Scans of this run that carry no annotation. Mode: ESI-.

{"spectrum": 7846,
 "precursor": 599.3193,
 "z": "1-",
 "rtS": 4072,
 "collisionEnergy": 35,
 "peakList": [[223.0437,0.02],[241.0077,0.31],[283.2744,1.00],[315.1675,0.34],[419.3729,0.34]]}

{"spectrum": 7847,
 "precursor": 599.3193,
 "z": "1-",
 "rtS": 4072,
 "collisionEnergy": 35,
 "peakList": [[223.0571,0.03],[241.0072,0.39],[242.1032,0.11],[243.1518,0.04],[283.3220,0.52],[284.2807,1.00],[315.0688,0.41],[316.0986,0.19],[317.1591,0.04],[419.2661,0.19],[420.3387,0.55],[421.3093,0.04],[438.4144,0.02]]}

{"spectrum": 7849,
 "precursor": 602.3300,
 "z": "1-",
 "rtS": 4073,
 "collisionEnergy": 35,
 "peakList": [[223.0314,0.06],[241.0898,0.53],[242.0103,0.30],[243.0001,0.22],[283.2961,0.91],[284.2661,1.00],[286.3124,0.09],[315.0771,0.30],[316.0703,0.31],[317.1051,0.41],[318.0336,0.03],[419.2671,0.28],[420.2919,0.32],[421.2864,0.79],[422.2318,0.08],[439.4125,0.04],[534.3420,0.02]]}

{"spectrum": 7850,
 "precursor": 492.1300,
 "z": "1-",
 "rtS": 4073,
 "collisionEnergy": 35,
 "peakList": [[448.4529,0.13],[454.2323,0.44],[455.5310,0.13],[456.2280,1.00]]}

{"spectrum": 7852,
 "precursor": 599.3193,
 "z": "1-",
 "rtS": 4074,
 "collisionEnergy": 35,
 "peakList": [[222.9817,0.04],[241.0844,0.25],[283.3238,1.00],[315.1542,0.30],[333.1965,0.02],[419.2837,0.34],[437.2071,0.02]]}

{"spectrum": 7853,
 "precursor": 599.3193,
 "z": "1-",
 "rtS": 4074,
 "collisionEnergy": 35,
 "peakList": [[223.0812,0.04],[241.0101,0.41],[242.0529,0.12],[242.9385,0.04],[283.3175,0.54],[284.3197,1.00],[315.1340,0.27],[316.1154,0.20],[317.0395,0.03],[419.3040,0.16],[420.2964,0.52],[421.4098,0.05]]}

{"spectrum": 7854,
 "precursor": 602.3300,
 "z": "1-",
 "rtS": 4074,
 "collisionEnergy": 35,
 "peakList": [[223.0831,0.04],[241.0955,0.45],[242.1435,0.15],[243.1300,0.24],[283.3152,1.00],[284.3215,0.79],[315.1266,0.34],[316.0960,0.31],[317.2068,0.34],[318.2733,0.02],[419.4053,0.21],[420.3672,0.31],[421.3297,0.61],[422.3410,0.04],[439.4470,0.03],[558.6371,0.03],[564.0700,0.02]]}

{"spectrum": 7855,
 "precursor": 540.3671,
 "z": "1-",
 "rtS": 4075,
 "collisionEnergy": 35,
 "peakList": [[480.4482,1.00]]}

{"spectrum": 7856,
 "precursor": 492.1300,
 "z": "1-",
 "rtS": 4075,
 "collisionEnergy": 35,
 "peakList": [[448.2938,0.07],[454.2253,0.43],[455.3304,0.17],[456.2285,1.00]]}

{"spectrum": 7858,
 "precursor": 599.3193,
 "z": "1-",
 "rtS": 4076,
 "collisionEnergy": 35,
 "peakList": [[222.9441,0.07],[241.0872,0.71],[315.1051,0.69],[333.1291,0.03],[419.3940,1.00]]}

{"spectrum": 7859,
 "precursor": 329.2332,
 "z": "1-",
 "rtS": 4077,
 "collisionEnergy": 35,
 "peakList": [[169.1918,0.03],[171.0941,0.03],[185.1240,0.08],[197.1156,0.07],[199.1397,0.06],[209.1118,0.06],[211.1606,0.13],[229.1364,0.03],[249.2884,0.02],[275.2938,0.02],[285.0915,0.03],[291.2909,0.10],[293.3287,0.24],[309.2668,0.15],[311.2303,1.00],[312.2713,0.03],[313.2892,0.02],[314.2513,0.03]]}

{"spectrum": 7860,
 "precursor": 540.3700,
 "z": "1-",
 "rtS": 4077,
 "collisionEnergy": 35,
 "peakList": [[480.4080,1.00]]}

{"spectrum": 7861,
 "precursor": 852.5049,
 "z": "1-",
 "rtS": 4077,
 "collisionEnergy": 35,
 "peakList": [[599.3461,0.02],[669.4421,0.08],[674.9856,0.02],[687.6879,0.04],[701.5326,0.11],[713.3719,0.07],[792.8377,0.13],[793.5512,1.00]]}

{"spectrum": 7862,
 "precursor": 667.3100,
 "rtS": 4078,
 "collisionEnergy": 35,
 "peakList": [[599.4734,1.00],[621.2811,0.02]]}

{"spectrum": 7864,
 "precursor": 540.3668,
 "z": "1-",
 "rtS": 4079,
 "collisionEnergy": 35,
 "peakList": [[480.4536,1.00],[502.0720,0.02]]}

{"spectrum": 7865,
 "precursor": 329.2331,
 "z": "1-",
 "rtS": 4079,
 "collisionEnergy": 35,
 "peakList": [[155.0293,0.02],[171.1698,0.02],[185.1250,0.08],[197.1497,0.07],[199.0968,0.06],[209.1624,0.06],[211.0787,0.11],[283.1330,0.02],[285.2493,0.04],[291.2894,0.08],[293.3164,0.22],[309.2771,0.14],[311.2600,1.00],[314.1279,0.04]]}

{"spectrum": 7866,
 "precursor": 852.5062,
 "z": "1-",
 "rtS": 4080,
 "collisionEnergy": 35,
 "peakList": [[669.6115,0.04],[701.3095,0.02],[781.4531,0.11],[793.4130,1.00],[834.2786,0.03]]}

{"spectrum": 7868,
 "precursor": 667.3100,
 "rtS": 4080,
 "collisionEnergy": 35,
 "peakList": [[599.3973,1.00],[621.4678,0.02],[629.4505,0.02],[649.4180,0.04]]}

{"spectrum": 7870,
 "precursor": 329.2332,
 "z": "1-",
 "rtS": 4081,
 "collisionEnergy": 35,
 "peakList": [[141.0967,0.02],[171.0710,0.05],[185.1101,0.08],[197.0994,0.07],[199.1575,0.08],[209.1573,0.04],[211.2007,0.08],[229.1116,0.03],[285.2295,0.03],[291.2261,0.12],[309.2402,0.15],[311.2965,1.00],[313.3612,0.02],[314.2596,0.03]]}

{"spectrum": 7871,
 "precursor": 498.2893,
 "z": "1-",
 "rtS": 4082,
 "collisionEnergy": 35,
 "peakList": [[183.0285,0.05],[260.0368,0.05],[290.2487,0.05],[334.2130,0.05],[355.4120,0.94],[356.2033,0.06],[383.3683,0.06],[386.3147,0.10],[414.4294,0.19],[415.4168,0.12],[417.6828,0.04],[434.4537,0.05],[451.9181,0.06],[452.8436,0.05],[454.1318,0.05],[460.0150,0.09],[462.1888,1.00],[463.4799,0.06],[466.3770,0.06],[480.4589,0.30],[483.0246,0.06],[484.0478,0.11]]}

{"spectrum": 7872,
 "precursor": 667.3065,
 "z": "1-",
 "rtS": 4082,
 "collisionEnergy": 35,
 "peakList": [[599.4553,1.00],[623.3140,0.02]]}

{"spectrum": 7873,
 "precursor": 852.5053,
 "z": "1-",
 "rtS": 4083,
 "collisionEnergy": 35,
 "peakList": [[669.5666,0.04],[701.2438,0.06],[701.9030,0.03],[713.7347,0.03],[781.6611,0.03],[793.4030,1.00]]}

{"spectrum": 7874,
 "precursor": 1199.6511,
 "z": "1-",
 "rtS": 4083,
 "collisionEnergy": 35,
 "peakList": [[540.7550,0.17],[1063.5872,0.11],[1150.1487,1.00],[1152.8046,0.10]]}

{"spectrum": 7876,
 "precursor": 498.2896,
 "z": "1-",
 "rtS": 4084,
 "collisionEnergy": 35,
 "peakList": [[236.8633,0.04],[323.3106,0.04],[337.7336,0.05],[351.7303,0.04],[352.3474,0.04],[355.3311,1.00],[372.4137,0.06],[373.2772,0.14],[402.3058,0.09],[414.4547,0.24],[415.7726,0.04],[416.4002,0.06],[432.4517,0.06],[434.3947,0.05],[452.2520,0.13],[454.4760,0.07],[460.0205,0.14],[460.7014,0.04],[462.1287,0.82],[480.2271,0.41],[481.5133,0.09],[498.2921,0.11]]}

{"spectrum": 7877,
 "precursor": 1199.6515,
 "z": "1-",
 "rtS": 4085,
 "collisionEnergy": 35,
 "peakList": [[393.3310,0.37],[765.2616,0.38],[1127.4751,0.25],[1136.4277,0.77],[1181.5688,0.56],[1183.9395,1.00]]}

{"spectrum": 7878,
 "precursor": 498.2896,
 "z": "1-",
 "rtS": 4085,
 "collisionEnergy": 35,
 "peakList": [[280.0712,0.08],[321.1791,0.08],[353.1887,0.12],[355.2860,1.00],[356.3155,0.53],[386.1476,0.18],[390.4193,0.09],[394.1407,0.11],[398.4237,0.07],[414.3504,0.17],[415.3939,0.15],[416.3769,0.07],[453.1037,0.28],[455.2254,0.08],[461.3062,0.12],[462.2515,0.09],[463.2834,0.58],[463.9779,0.31],[468.8959,0.08],[480.4862,0.10],[481.2812,0.36],[496.5047,0.08]]}

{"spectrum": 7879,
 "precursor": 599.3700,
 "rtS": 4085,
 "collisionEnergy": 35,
 "peakList": [[223.0166,0.03],[241.0697,0.30],[283.2738,1.00],[315.1823,0.35],[419.3245,0.41]]}

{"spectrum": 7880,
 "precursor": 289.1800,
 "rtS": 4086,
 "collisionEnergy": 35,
 "peakList": [[271.2287,1.00],[273.3206,0.02]]}

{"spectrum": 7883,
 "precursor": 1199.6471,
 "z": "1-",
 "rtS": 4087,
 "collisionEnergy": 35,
 "peakList": [[1132.4846,1.00]]}

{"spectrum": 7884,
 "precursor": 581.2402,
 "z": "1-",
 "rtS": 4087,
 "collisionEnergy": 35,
 "peakList": [[239.1054,0.07],[285.1027,0.19],[493.4899,0.07],[520.4193,0.02],[537.3249,1.00]]}

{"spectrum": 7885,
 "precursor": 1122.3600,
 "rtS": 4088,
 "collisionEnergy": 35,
 "peakList": [[419.2818,0.12],[599.3993,1.00],[600.0803,0.13],[746.7131,0.23],[763.6119,0.17],[864.0020,0.08],[983.9080,0.22],[1029.6816,0.14],[1053.3662,0.13],[1085.8132,0.09]]}

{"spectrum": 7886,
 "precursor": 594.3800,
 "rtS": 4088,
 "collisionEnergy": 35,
 "peakList": [[466.3276,0.02],[489.2673,0.02],[534.4630,1.00],[536.2930,0.02],[548.0500,0.06],[550.2700,0.02],[558.3981,0.04]]}

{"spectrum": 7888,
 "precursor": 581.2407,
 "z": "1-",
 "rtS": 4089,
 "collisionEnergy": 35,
 "peakList": [[239.2036,0.05],[285.1882,0.19],[493.4205,0.05],[537.2324,1.00]]}

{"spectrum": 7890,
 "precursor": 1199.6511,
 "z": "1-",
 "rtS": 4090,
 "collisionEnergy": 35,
 "peakList": [[353.8267,0.40],[778.1552,0.22],[933.2987,1.00],[971.3112,0.50],[1098.2476,0.69],[1110.0800,0.13],[1169.7550,0.85],[1182.0552,0.52]]}

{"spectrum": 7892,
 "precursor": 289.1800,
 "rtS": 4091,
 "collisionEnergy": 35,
 "peakList": [[271.1872,1.00],[273.2115,0.03]]}

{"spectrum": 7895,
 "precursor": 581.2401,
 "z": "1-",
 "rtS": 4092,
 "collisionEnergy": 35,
 "peakList": [[239.1745,0.06],[285.1964,0.16],[286.3089,0.04],[493.3779,0.03],[537.3090,1.00],[538.2308,0.42]]}

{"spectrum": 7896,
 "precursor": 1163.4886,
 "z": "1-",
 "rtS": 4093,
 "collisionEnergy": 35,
 "peakList": [[537.5157,0.12],[581.4949,0.65],[601.4935,0.25],[619.0916,0.16],[847.2949,1.00],[878.5164,0.55],[1120.2930,0.88],[1145.8691,0.20],[1148.5542,0.12]]}

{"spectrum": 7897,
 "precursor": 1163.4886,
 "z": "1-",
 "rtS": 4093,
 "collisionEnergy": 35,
 "peakList": [[537.1911,0.13],[538.2601,0.04],[581.2959,1.00],[582.0151,0.03],[1048.2030,0.07],[1145.8768,0.04]]}

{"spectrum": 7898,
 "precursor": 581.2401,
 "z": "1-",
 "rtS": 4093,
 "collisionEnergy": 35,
 "peakList": [[239.1757,0.04],[240.1028,0.04],[285.1664,0.08],[286.1562,0.08],[494.2846,0.02],[538.2289,1.00],[539.3560,0.29]]}

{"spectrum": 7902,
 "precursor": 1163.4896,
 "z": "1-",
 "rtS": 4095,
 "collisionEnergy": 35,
 "peakList": [[498.3807,0.27],[581.2074,1.00],[599.1921,0.08],[640.3123,0.19],[641.1636,0.26],[892.9664,0.59],[1145.6006,0.08]]}

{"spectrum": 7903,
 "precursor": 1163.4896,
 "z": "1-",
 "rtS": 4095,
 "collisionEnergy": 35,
 "peakList": [[537.3333,0.14],[581.2897,1.00]]}

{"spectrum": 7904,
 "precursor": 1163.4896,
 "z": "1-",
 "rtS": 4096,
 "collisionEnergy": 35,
 "peakList": [[537.4481,0.18],[538.4227,0.17],[581.2653,1.00],[582.2712,0.83],[944.0547,0.04],[1011.0066,0.02],[1121.4904,0.04],[1128.9937,0.03]]}

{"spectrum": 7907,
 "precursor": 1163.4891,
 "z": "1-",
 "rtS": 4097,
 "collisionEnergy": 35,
 "peakList": [[537.4442,0.36],[581.3374,1.00],[982.8994,0.03],[1021.2314,0.09],[1126.4824,0.08],[1131.6920,0.05]]}

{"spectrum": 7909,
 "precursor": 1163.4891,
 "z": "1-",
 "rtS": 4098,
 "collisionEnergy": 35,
 "peakList": [[493.4838,0.03],[536.7679,0.03],[537.3815,0.19],[581.2866,1.00]]}

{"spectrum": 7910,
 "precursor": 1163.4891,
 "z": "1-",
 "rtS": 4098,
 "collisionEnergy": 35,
 "peakList": [[494.3572,0.02],[537.2166,0.19],[538.2192,0.14],[581.1974,1.00],[582.1910,0.80]]}

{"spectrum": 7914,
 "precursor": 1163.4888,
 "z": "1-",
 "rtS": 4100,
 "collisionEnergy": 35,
 "peakList": [[493.1711,0.03],[537.2889,0.20],[538.2018,0.11],[581.1824,1.00],[582.2661,0.90],[1149.8679,0.03]]}

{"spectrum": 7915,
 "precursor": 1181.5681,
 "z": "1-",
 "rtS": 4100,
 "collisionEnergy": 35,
 "peakList": [[496.1956,0.50],[870.7050,1.00],[926.7739,0.82]]}

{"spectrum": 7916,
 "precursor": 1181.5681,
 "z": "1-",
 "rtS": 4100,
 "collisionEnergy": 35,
 "peakList": [[493.2342,0.16],[598.2603,0.20],[634.1843,0.20],[1057.6350,1.00],[1084.8588,0.31],[1159.3081,0.53],[1166.9478,0.83]]}

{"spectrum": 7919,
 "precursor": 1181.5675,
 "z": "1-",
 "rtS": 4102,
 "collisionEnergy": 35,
 "peakList": [[498.4192,0.06],[820.4723,0.56],[842.3812,0.14],[918.3252,0.43],[1138.2454,1.00]]}

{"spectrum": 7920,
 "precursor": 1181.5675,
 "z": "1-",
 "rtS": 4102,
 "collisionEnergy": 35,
 "peakList": [[404.7585,0.11],[701.7166,1.00],[908.5558,0.17]]}

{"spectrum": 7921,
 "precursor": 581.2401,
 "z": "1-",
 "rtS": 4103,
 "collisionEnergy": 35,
 "peakList": [[239.1485,0.03],[240.1586,0.03],[285.1595,0.08],[286.1873,0.08],[494.3035,0.03],[538.2260,1.00],[539.2844,0.18]]}

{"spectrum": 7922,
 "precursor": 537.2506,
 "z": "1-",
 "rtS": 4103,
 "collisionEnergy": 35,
 "peakList": [[239.1694,0.42],[241.2080,0.14],[253.2210,0.03],[285.1382,1.00],[493.2810,0.32],[501.0726,0.02]]}

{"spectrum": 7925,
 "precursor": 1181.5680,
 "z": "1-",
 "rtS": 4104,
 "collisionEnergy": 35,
 "peakList": [[921.8717,0.86],[1010.1870,1.00],[1117.9049,0.54]]}

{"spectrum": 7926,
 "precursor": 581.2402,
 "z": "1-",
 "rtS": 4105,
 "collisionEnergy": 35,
 "peakList": [[239.1347,0.03],[240.1736,0.02],[285.2032,0.07],[286.1877,0.08],[494.2287,0.03],[538.2144,1.00],[539.3361,0.18]]}

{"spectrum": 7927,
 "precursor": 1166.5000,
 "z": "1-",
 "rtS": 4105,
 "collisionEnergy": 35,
 "peakList": [[373.4028,0.02],[493.9663,0.07],[537.2362,0.16],[538.2380,0.29],[539.4893,0.06],[581.1853,0.67],[582.2485,1.00],[583.2386,0.50],[635.5635,0.04],[906.1223,0.02],[925.6503,0.07],[1005.9524,0.34],[1011.8794,0.04]]}

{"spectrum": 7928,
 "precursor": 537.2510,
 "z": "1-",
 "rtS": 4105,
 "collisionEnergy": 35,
 "peakList": [[213.1470,0.03],[239.1958,0.36],[241.2108,0.12],[253.3064,0.03],[285.2136,1.00],[493.3842,0.31],[501.1442,0.03]]}

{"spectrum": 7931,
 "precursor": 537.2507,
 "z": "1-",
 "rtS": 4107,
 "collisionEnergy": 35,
 "peakList": [[213.1447,0.02],[239.1498,0.41],[241.2019,0.10],[253.1751,0.02],[285.1458,1.00],[492.7658,0.03],[493.3743,0.33],[501.0308,0.03],[519.3836,0.02]]}

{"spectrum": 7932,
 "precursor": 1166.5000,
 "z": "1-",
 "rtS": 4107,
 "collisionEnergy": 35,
 "peakList": [[493.1847,0.05],[494.3146,0.04],[536.2975,0.04],[538.4830,0.10],[581.1791,0.55],[582.3082,1.00],[583.3444,0.75],[584.0276,0.04],[611.6564,0.06],[808.0948,0.06],[900.7838,0.06],[905.8821,0.04],[1002.5295,0.09],[1006.0233,0.72]]}

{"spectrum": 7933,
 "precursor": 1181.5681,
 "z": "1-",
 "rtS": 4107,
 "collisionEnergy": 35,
 "peakList": [[557.2217,1.00],[1036.3591,0.65],[1164.0571,0.65]]}

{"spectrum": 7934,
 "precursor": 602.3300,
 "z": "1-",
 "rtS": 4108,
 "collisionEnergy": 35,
 "peakList": [[223.0171,0.06],[224.0704,0.03],[241.0724,0.44],[242.1287,0.20],[243.0672,0.26],[283.3464,0.98],[284.3366,1.00],[315.1669,0.37],[316.0846,0.25],[317.1559,0.41],[318.2281,0.04],[419.3480,0.25],[420.3055,0.46],[421.3049,0.78],[422.4877,0.08],[508.4012,0.02]]}

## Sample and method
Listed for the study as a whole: food metagenome, blank sample
Instrument: LTQ-FT (Thermo Fisher Scientific)
Run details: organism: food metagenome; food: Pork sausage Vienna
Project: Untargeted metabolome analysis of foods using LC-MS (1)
